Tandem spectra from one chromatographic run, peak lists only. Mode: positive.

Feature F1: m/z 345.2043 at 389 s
mz  Abund
97.0607  144
123.0817  189
151.1016  94
163.0732  100
224.0909  115
284.9268  97
318.1305  136
327.1582  136
329.1707  100
345.2080  999

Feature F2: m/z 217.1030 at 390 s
mz  Abund
134.9596  88
146.9991  88
149.0025  69
155.9780  88
159.0740  73
172.0146  104
174.9088  123
174.9916  81
196.0661  138
217.1053  999

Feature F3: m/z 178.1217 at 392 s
mz  Abund
74.9285  119
118.0887  106
119.0415  141
146.0537  106
159.0007  225
159.0885  133
161.0920  133
163.0710  102
166.0646  137
178.1195  999

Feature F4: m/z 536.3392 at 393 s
mz  Abund
122.0281  61
145.0996  45
268.1862  52
269.1882  191
379.2999  215
397.3082  109
500.3225  155
518.3325  410
519.3311  179
536.3394  999

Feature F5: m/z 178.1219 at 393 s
mz  Abund
112.9881  136
117.9778  122
119.0486  285
135.9638  113
147.0734  118
149.0110  81
175.0218  136
178.1239  999

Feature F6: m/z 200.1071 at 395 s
mz  Abund
84.0455  106
98.9736  344
121.0615  123
159.0066  130
160.9841  123
170.0106  147
175.9823  157
185.0820  106
196.0298  116
200.1074  999

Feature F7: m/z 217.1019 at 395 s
mz  Abund
79.0181  139
123.0723  131
134.9653  113
147.1218  161
151.9376  109
155.9721  210
172.9550  113
179.1050  105
215.1131  109
217.1053  999

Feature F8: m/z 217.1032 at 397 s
mz  Abund
132.9498  83
133.9329  76
143.9517  67
169.0580  72
170.9962  55
173.0063  60
174.9896  72
181.1653  111
186.9987  67
217.1057  999

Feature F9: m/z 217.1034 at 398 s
mz  Abund
100.9933  71
133.9330  118
139.9971  54
158.0115  104
165.0066  54
176.9577  104
177.0109  59
192.0161  90
200.0013  54
217.1015  999

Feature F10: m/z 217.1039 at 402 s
mz  Abund
132.9651  84
133.9254  111
135.0765  79
139.9968  114
182.0728  125
190.1240  79
193.0212  119
194.9876  90
211.0046  79
217.1045  999

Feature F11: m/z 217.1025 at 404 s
mz  Abund
88.9521  81
98.9750  95
124.0079  113
133.9318  148
134.9662  130
139.0054  91
163.0916  109
188.0731  144
193.0315  91
217.1031  999

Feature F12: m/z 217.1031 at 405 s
mz  Abund
132.0990  73
140.9945  88
145.0165  71
158.0186  103
174.9943  73
175.0097  76
176.9743  73
184.0013  78
194.0464  132
217.1031  999

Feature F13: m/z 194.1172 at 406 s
mz  Abund
87.9227  102
89.0545  77
99.9711  96
133.0879  185
135.0065  105
135.0447  373
149.9332  86
153.0191  102
177.1133  99
194.1181  999

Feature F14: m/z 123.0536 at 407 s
mz  Abund
80.0458  24
80.9453  28
83.0614  65
96.0420  15
113.9641  166
120.0173  29
120.0529  38
123.0540  999

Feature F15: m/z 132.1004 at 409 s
mz  Abund
86.0953  999
98.0153  117
132.1005  719

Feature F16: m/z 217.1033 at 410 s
mz  Abund
86.0978  76
109.0990  90
129.0251  86
131.9734  80
143.9557  76
151.9393  149
154.0956  110
194.9775  129
195.0224  100
217.1019  999

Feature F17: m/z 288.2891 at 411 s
mz  Abund
86.0947  83
88.0721  102
118.0870  248
122.0767  102
132.0956  121
136.9113  124
145.0576  86
201.9825  102
242.2506  509
288.2906  999

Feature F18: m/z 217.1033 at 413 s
mz  Abund
98.9739  75
133.9241  114
135.9289  67
139.9968  73
145.0428  103
158.0852  100
165.0085  126
172.0977  109
188.0163  109
217.1025  999

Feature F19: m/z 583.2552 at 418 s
mz  Abund
86.0941  93
104.1062  130
136.0604  110
184.0710  809
297.1206  431
298.1266  219
299.1313  170
566.3225  442
567.3304  106
583.2542  999

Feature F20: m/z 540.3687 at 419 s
mz  Abund
122.0261  389
189.1584  372
255.2048  454
365.3201  385
487.3501  303
498.4974  376
504.3502  999
505.3384  432
507.4921  541
522.3672  407

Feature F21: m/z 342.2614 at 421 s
mz  Abund
85.0271  173
132.0096  819
140.9921  124
163.0712  173
239.0653  128
240.2298  253
253.0348  160
265.0146  128
275.0114  140
342.2654  999

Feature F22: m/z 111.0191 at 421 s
mz  Abund
77.9974  160
78.9972  192
87.0027  999
88.0048  371
90.9888  282
92.9933  147
106.0140  295
107.0207  141
108.8924  109
109.0160  166

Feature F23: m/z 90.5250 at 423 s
mz  Abund
77.9963  403
78.0161  180
78.9925  118
79.0170  337
82.9942  136
87.0023  999
87.9377  48
88.0014  114

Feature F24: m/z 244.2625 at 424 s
mz  Abund
83.0209  115
121.0638  83
162.0274  65
165.0036  75
196.0315  104
203.9701  75
207.1447  108
219.8740  72
231.0429  111
244.2648  999

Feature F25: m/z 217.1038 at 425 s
mz  Abund
128.9818  75
150.0576  109
151.0519  83
173.9636  83
174.9500  106
174.9916  78
180.9830  83
188.1056  81
207.0861  81
217.1029  999

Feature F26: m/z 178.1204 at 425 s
mz  Abund
89.0558  109
91.0552  68
119.0472  146
128.9937  88
133.0876  58
134.9618  54
136.8869  95
143.0858  75
168.0701  102
178.1235  999

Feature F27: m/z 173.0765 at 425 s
mz  Abund
108.9772  77
113.9688  80
130.9425  88
131.9303  61
132.0114  94
132.0740  110
133.9277  88
151.0057  127
170.9999  69
173.0757  999

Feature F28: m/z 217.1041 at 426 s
mz  Abund
125.0323  122
133.9282  140
135.9239  110
166.0302  110
177.0254  94
186.0195  104
193.0137  97
198.0381  97
206.9406  131
217.1015  999

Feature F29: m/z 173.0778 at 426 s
mz  Abund
90.9482  106
92.9001  85
102.9482  110
121.0076  103
130.0403  92
130.9880  96
132.0020  106
149.9565  120
150.0113  96
173.0792  999

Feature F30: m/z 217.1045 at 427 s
mz  Abund
131.9995  82
134.8888  146
135.9289  98
141.0392  85
153.9389  72
164.0805  114
176.0900  64
193.0753  74
204.0948  87
217.1035  999

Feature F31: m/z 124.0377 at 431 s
mz  Abund
78.0332  24
80.0485  18
114.9561  17
116.9709  15
124.0378  999

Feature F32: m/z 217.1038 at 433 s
mz  Abund
90.9757  80
97.9903  77
100.9915  97
132.9659  77
135.9283  80
140.9947  80
158.0073  110
174.9587  87
174.9922  90
217.1011  999

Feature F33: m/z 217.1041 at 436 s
mz  Abund
134.8887  55
154.9473  135
158.0141  101
167.0091  92
173.0115  71
174.9729  120
177.0035  98
204.0792  92
207.0300  80
217.1024  999

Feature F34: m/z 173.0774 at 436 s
mz  Abund
88.0148  60
113.0952  87
121.0059  75
128.1725  121
131.9278  109
145.1002  66
146.9975  57
161.0634  69
170.0371  136
173.0761  999

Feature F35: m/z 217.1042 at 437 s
mz  Abund
98.9723  105
140.9992  122
174.9505  200
175.1192  102
177.0094  105
179.0376  102
192.9712  102
194.0021  126
198.0198  136
217.1011  999

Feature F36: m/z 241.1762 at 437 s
mz  Abund
98.9756  369
128.9273  160
139.9992  229
158.0392  151
198.0135  131
201.9885  127
217.1089  102
237.0334  106
239.0647  111
241.1761  999

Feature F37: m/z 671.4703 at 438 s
mz  Abund
86.0944  41
129.1000  422
130.1011  42
186.1238  356
435.3246  86
453.3494  64
454.3493  51
566.4244  153
567.4438  40
671.4712  999

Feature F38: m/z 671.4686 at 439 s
mz  Abund
129.1021  767
186.1202  115
378.1405  77
444.0872  93
548.4210  126
566.4293  183
624.9578  82
668.5624  106
668.6282  84
671.4733  999

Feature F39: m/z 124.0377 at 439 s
mz  Abund
80.0475  20
82.9866  21
83.0592  19
106.0298  15
115.0312  22
122.0183  28
124.0379  999

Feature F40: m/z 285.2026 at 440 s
mz  Abund
150.9691  27
219.0533  28
223.9669  27
237.9938  39
244.0524  34
260.9820  31
268.2641  274
269.1019  30
269.2698  64
285.2026  999

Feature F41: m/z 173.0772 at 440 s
mz  Abund
113.9420  111
125.9616  77
126.9712  104
131.9304  154
132.0042  77
133.9316  74
150.0135  158
155.9722  90
157.0052  131
173.0770  999

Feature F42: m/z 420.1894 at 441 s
mz  Abund
106.0278  115
312.0828  122
319.1392  118
355.8790  135
360.1713  214
387.1544  177
405.1043  125
405.1615  246
406.1660  128
420.1911  999

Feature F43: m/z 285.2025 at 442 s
mz  Abund
91.0600  60
109.1046  51
244.0063  39
247.2380  40
263.0170  40
266.9934  40
267.0798  30
268.2689  92
276.0034  32
285.2011  999

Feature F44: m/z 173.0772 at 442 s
mz  Abund
131.9269  378
132.8844  99
132.9521  103
137.9668  70
149.0152  90
150.0135  132
163.9731  82
167.0118  115
173.0784  999

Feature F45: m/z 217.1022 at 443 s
mz  Abund
116.9840  188
134.8836  139
151.9323  103
169.0551  87
178.0170  84
189.1136  78
193.0010  84
203.0944  91
213.0108  84
217.1034  999

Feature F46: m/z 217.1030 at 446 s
mz  Abund
83.0208  131
97.9907  120
102.9471  113
139.9966  142
148.9857  113
149.0690  113
158.0143  152
161.9949  106
174.9540  191
217.1027  999

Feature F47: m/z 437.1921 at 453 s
mz  Abund
83.0139  38
136.0920  32
136.9298  25
144.0990  26
209.0990  26
222.9138  25
283.1638  27
313.7856  26
435.2912  27
437.1911  999

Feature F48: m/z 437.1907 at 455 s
mz  Abund
120.9890  545
142.0224  545
191.0390  581
205.1113  545
249.9522  618
264.2629  999
266.9489  836
285.1133  563
301.0344  581
312.1532  545

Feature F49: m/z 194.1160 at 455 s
mz  Abund
82.9776  103
89.0606  91
102.9651  107
128.9872  130
130.9980  201
135.0424  229
140.9774  118
177.9572  126
183.0136  115
194.1186  999

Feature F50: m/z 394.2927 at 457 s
mz  Abund
85.0283  145
144.1012  107
224.8643  82
228.0667  82
250.9969  117
285.1176  115
300.9236  82
386.1879  84
392.2742  214
394.2965  999

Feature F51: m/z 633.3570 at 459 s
mz  Abund
130.0882  104
194.9635  91
216.1295  99
262.9870  101
339.0274  79
411.2649  77
470.9752  77
574.0730  79
630.0832  87
633.3536  999

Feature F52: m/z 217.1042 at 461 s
mz  Abund
134.0484  87
147.1117  127
149.0121  84
154.9405  69
154.9969  84
156.8899  76
166.0752  61
174.9818  84
191.9684  74
217.1048  999

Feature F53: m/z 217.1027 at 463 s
mz  Abund
105.0348  85
116.8902  71
138.9906  108
139.9960  97
145.1055  54
157.9778  74
161.0135  54
169.1020  57
209.0322  60
217.1058  999

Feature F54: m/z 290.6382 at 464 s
mz  Abund
133.0310  517
136.9320  741
162.0135  654
169.0493  741
184.0729  861
194.9689  654
221.9396  551
240.0968  999
267.9638  620
289.1259  741

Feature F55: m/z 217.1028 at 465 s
mz  Abund
133.9223  120
133.9607  104
146.9944  85
174.9543  177
177.9493  81
192.9799  123
193.0197  96
194.0045  139
195.0165  112
217.1032  999

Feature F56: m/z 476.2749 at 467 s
mz  Abund
119.0855  180
184.0707  300
216.0620  180
234.1292  107
241.0325  302
274.0785  110
335.2536  381
343.1599  135
415.2120  158
476.2786  999

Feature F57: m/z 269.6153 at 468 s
mz  Abund
118.9206  623
136.0802  401
136.9303  999
136.9513  282
154.9409  768
169.0506  282
207.0899  376
210.9683  495
227.0875  282
253.0777  282

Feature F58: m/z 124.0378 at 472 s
mz  Abund
78.0328  15
80.0513  24
99.9440  18
106.0211  19
113.9599  21
115.9651  15
116.9720  15
124.0382  999

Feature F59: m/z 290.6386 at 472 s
mz  Abund
93.0724  565
105.0656  603
107.0807  678
171.1122  565
240.0891  999
246.0406  565
255.1262  735
260.0348  735
273.1950  603
274.7902  584

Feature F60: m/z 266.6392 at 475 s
mz  Abund
99.9725  276
104.1046  586
136.9283  282
162.9484  696
180.9480  269
184.0732  999
192.9534  393
194.0095  255
209.1251  310
234.9680  262

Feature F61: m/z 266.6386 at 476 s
mz  Abund
86.0947  370
135.9211  450
136.9269  629
156.8915  320
184.0747  999
207.0843  330
220.9049  370
228.9797  549
230.8415  440
242.1059  320

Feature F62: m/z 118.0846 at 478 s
mz  Abund
76.9322  55
118.0857  999

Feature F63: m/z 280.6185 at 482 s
mz  Abund
86.0936  545
118.9204  675
124.9972  804
136.9297  739
154.9386  571
172.9532  649
180.9562  571
240.1016  999
247.9894  700
259.1308  986

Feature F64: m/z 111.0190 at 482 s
mz  Abund
77.9972  344
79.9993  238
82.9957  165
87.0023  999
88.0020  364
92.9977  152
96.9994  318
101.0087  284
108.9967  238
109.0181  681

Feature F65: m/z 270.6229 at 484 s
mz  Abund
118.9207  540
136.9318  999
137.0476  120
154.9400  852
189.0442  202
192.9578  218
210.9642  268
228.9775  317
252.1720  169
253.1362  136

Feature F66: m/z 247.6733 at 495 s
mz  Abund
85.0978  178
126.0221  285
127.0300  999
153.0491  123
183.1103  138
185.0952  701
186.1046  541
191.1795  153
192.1124  108
230.0955  689

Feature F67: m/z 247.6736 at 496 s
mz  Abund
85.0977  292
95.0839  185
109.0996  222
127.0313  999
150.1287  189
153.0488  226
185.0985  955
186.1038  714
230.0933  988
231.1089  181

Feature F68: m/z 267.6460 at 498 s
mz  Abund
112.9908  126
135.9213  103
136.9348  241
158.0366  108
159.0336  103
162.9471  273
184.0727  882
212.0147  96
240.0979  999
241.0979  160

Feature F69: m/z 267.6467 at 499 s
mz  Abund
86.0971  484
98.9811  293
124.9999  211
181.0307  175
184.0722  546
185.0722  227
188.0859  190
240.0985  999
241.1027  211
259.1441  227

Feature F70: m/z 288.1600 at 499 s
mz  Abund
118.9208  271
136.9292  214
174.9017  243
184.0738  543
240.0344  289
240.0967  999
263.8995  271
268.1440  393
268.1790  231
277.1546  358

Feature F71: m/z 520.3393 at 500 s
mz  Abund
86.0964  71
104.1047  178
124.9992  65
146.9780  135
184.0723  606
313.2773  110
337.2698  172
504.2729  90
518.3223  363
520.3417  999

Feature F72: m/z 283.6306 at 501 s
mz  Abund
118.9166  70
136.9299  999
154.9408  524
172.9513  102
192.9562  273
210.9625  170
228.9754  215
237.1202  87
240.0968  75
279.9001  72

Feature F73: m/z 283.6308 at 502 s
mz  Abund
136.9279  999
154.9423  549
172.9528  340
184.8790  370
192.9580  699
210.9711  639
223.1189  330
243.1343  380
261.8925  350
275.1000  330

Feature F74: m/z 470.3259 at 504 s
mz  Abund
85.0271  370
93.0685  38
105.0692  52
144.1001  92
145.1016  53
184.0742  58
411.2517  49
468.3129  55
468.3694  997
470.3264  999

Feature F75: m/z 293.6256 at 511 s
mz  Abund
81.0681  849
93.0679  430
104.1046  634
118.9194  537
136.9302  999
162.9478  494
184.0762  644
240.0941  698
264.9418  473
284.1404  526

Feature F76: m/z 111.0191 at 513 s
mz  Abund
78.9982  312
83.9960  307
87.0035  338
88.0019  999
96.0067  407
97.0089  745
98.0089  259
99.0154  592
100.0116  439
106.0146  344

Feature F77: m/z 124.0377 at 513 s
mz  Abund
79.0372  21
80.0499  62
106.0271  30
113.9609  62
115.9635  67
124.0371  999

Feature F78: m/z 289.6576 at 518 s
mz  Abund
81.0675  181
85.1023  181
135.1132  161
184.0737  717
206.9272  179
231.0714  174
237.9907  164
240.0982  999
255.9944  166
288.1417  149

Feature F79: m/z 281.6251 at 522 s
mz  Abund
79.0528  509
88.0371  839
99.1224  370
106.0499  729
116.9719  509
118.9196  609
136.9262  929
162.9422  370
184.0717  999
228.9751  749

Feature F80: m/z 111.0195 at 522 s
mz  Abund
77.9971  439
87.0039  582
88.0030  999
89.0003  140
89.0127  129
97.0070  528
97.9993  104
99.0133  226
100.0130  298
109.0203  183

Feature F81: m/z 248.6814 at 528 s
mz  Abund
81.0663  371
95.0853  306
127.0336  775
172.0228  169
186.0987  497
188.0174  191
225.1411  164
230.0943  999
231.9307  164
237.1338  158

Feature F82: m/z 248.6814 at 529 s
mz  Abund
81.0655  671
124.0858  328
127.0307  999
136.9306  320
172.0339  224
186.1048  917
187.1079  276
188.0992  343
192.1147  343
230.0950  962

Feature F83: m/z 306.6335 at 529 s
mz  Abund
88.0359  521
118.9187  310
121.1043  261
136.9315  999
154.9421  463
177.1730  251
216.0686  221
240.0963  271
246.0854  310
263.1149  266

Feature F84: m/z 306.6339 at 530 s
mz  Abund
76.0414  192
88.0388  946
135.1183  202
136.9266  999
175.9780  187
203.1806  211
210.9653  399
228.9744  283
254.1129  307
295.0612  187

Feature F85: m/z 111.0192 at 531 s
mz  Abund
77.9968  438
78.9960  415
81.0196  161
87.0037  999
88.0043  607
97.0107  584
97.9945  227
99.0095  288
100.0126  511
107.0126  234

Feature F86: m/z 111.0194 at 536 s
mz  Abund
77.9990  333
78.9972  295
88.0052  999
90.0074  447
91.0040  285
96.0313  314
97.0099  999
98.0010  438
99.0124  304
100.0119  609

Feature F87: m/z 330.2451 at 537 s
mz  Abund
87.0212  102
147.0826  102
218.8667  107
226.2566  121
241.1980  118
263.8471  82
284.2404  370
285.2472  104
313.2212  123
330.2455  999

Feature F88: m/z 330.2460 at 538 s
mz  Abund
87.0217  61
91.0516  74
178.0510  45
179.9412  70
197.1237  65
284.2377  61
300.1088  50
315.0945  51
328.2285  50
330.2442  999

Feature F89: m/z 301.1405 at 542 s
mz  Abund
81.0692  43
104.1062  52
136.9288  66
213.1925  51
231.9450  45
246.9922  52
267.8897  45
269.0046  48
287.3385  54
301.1395  999

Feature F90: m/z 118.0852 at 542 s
mz  Abund
76.9308  130
118.0857  999

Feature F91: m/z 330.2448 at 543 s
mz  Abund
201.0354  60
222.0933  72
226.2502  119
236.8290  70
240.0962  226
284.2390  165
310.0031  57
313.2249  116
328.2526  52
330.2465  999

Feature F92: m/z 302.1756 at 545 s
mz  Abund
118.9178  156
153.0127  225
162.9454  229
165.0336  149
184.0727  999
240.1012  743
241.1041  191
282.1673  442
291.1715  393
299.6829  156

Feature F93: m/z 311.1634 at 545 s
mz  Abund
85.0984  224
180.9071  228
184.0725  260
237.9932  380
240.0969  999
256.0019  240
257.9987  188
267.2646  196
309.1338  296
309.1657  164

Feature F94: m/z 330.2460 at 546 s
mz  Abund
87.0230  62
162.9458  93
226.2487  188
240.0988  334
267.2703  77
284.2434  98
285.2409  108
312.1575  63
313.2110  93
330.2451  999

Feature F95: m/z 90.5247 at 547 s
mz  Abund
75.0090  165
78.9967  189
87.0031  999
88.0039  354
88.0209  126
88.0674  106

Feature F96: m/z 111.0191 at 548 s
mz  Abund
77.9978  405
78.9990  873
87.0026  999
88.0036  993
89.0023  335
91.0069  310
96.0098  386
97.0086  835
99.0104  360
100.0106  746

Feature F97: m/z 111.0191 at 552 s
mz  Abund
77.9991  290
78.9978  890
82.9965  252
87.0028  733
88.0029  595
89.0015  290
91.0091  181
96.0090  390
97.0074  999
97.0287  190

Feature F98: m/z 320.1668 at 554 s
mz  Abund
112.9906  554
184.0728  579
210.9622  353
281.8721  311
282.1835  311
291.1602  722
299.6803  999
308.6650  546
309.1584  462
311.1678  369

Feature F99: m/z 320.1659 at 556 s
mz  Abund
184.0758  999
210.9630  588
246.2382  588
257.1067  999
258.1766  705
268.1497  725
280.1997  588
282.1667  901
298.1700  784
303.2230  705

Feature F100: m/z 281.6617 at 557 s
mz  Abund
88.0365  999
112.9892  740
118.9204  851
174.8967  703
190.8760  574
191.8650  555
215.9233  777
228.9809  721
248.0748  555
268.0146  777

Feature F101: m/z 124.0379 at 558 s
mz  Abund
80.0485  18
96.0401  13
113.9641  30
115.9601  21
124.0376  999

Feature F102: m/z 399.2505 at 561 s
mz  Abund
85.0283  112
111.0823  50
127.0789  51
184.0693  110
371.2422  89
379.3052  54
380.2577  60
397.2398  112
397.6803  84
399.2516  999

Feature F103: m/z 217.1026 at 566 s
mz  Abund
80.9464  78
83.0145  62
133.0619  51
133.9306  69
151.9759  127
165.0033  56
174.9625  60
196.1173  169
197.1143  171
217.1024  999

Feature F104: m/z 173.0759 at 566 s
mz  Abund
130.0393  97
131.9501  122
132.0994  93
132.9789  104
133.9271  68
151.9351  86
152.0844  90
153.9561  125
158.0514  61
173.0775  999

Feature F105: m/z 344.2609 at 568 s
mz  Abund
86.9867  81
119.0156  81
136.9283  99
162.8879  81
240.2672  360
241.2288  111
265.1351  79
298.2530  109
327.2482  79
344.2629  999

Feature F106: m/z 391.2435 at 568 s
mz  Abund
124.9976  40
184.0720  565
185.0755  38
212.1061  45
371.2590  86
372.2618  45
377.3428  39
380.2758  60
389.2725  44
391.2448  999

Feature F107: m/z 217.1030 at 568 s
mz  Abund
80.9462  96
85.1023  102
133.9279  137
161.0945  73
165.0014  102
174.9523  112
174.9734  86
174.9944  89
175.0788  64
217.1046  999

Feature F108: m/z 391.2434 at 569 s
mz  Abund
86.0935  83
162.9479  51
184.0724  506
198.1505  70
248.1496  46
362.2606  44
371.2688  187
380.9447  42
389.2209  55
391.2417  999

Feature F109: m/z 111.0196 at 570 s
mz  Abund
77.9960  411
78.9968  405
87.0031  856
88.0032  508
89.0025  200
90.0075  365
92.9988  257
97.0083  999
100.0096  434
100.0256  188

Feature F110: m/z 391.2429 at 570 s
mz  Abund
151.1448  96
162.9452  131
180.9541  96
184.0717  819
185.0744  96
239.2929  109
264.2639  96
371.2609  163
372.2669  102
391.2485  999

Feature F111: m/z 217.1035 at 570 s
mz  Abund
95.0497  114
133.9267  99
133.9602  72
135.9202  65
151.9398  61
174.9884  80
181.0992  114
196.1004  141
198.9962  88
217.1024  999

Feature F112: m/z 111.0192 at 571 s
mz  Abund
77.9984  118
78.9974  344
87.0031  806
88.0036  999
91.0074  123
96.0094  409
97.0086  731
98.0065  135
99.0124  259
100.0121  318

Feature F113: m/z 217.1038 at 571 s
mz  Abund
92.9452  68
133.9274  65
135.1174  68
135.9250  62
151.9371  114
174.9590  80
185.0160  93
192.9857  93
195.0125  102
217.1051  999

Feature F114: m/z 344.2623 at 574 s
mz  Abund
125.1369  81
184.0733  90
204.1135  79
215.9668  81
217.1593  100
240.2675  285
298.2518  163
328.2950  87
342.2687  98
344.2628  999

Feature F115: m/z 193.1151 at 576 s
mz  Abund
105.0665  315
115.9495  301
121.0639  287
123.0527  287
131.0023  410
135.0437  999
150.9364  301
176.0807  329
179.9875  329

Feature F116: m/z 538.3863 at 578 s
mz  Abund
104.1043  74
124.9989  73
184.0725  520
371.2647  58
411.0180  135
531.9666  57
535.8252  56
536.3184  62
536.4036  74
538.3894  999

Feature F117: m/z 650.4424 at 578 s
mz  Abund
184.0731  999
185.0749  51
264.1661  35
321.2146  43
394.0440  45
493.1149  49
564.6187  40
592.2021  40
618.5209  36
650.4413  730

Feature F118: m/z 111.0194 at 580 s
mz  Abund
77.9979  455
78.9975  701
83.9967  225
87.0030  999
88.0033  455
91.0077  450
97.0086  659
99.0123  450
100.0109  424
109.0164  544

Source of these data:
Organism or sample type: Mus musculus
Instrument: maXis
Preparation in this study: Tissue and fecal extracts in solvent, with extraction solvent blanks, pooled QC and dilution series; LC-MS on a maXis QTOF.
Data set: CalTech murine model autism study
Accession: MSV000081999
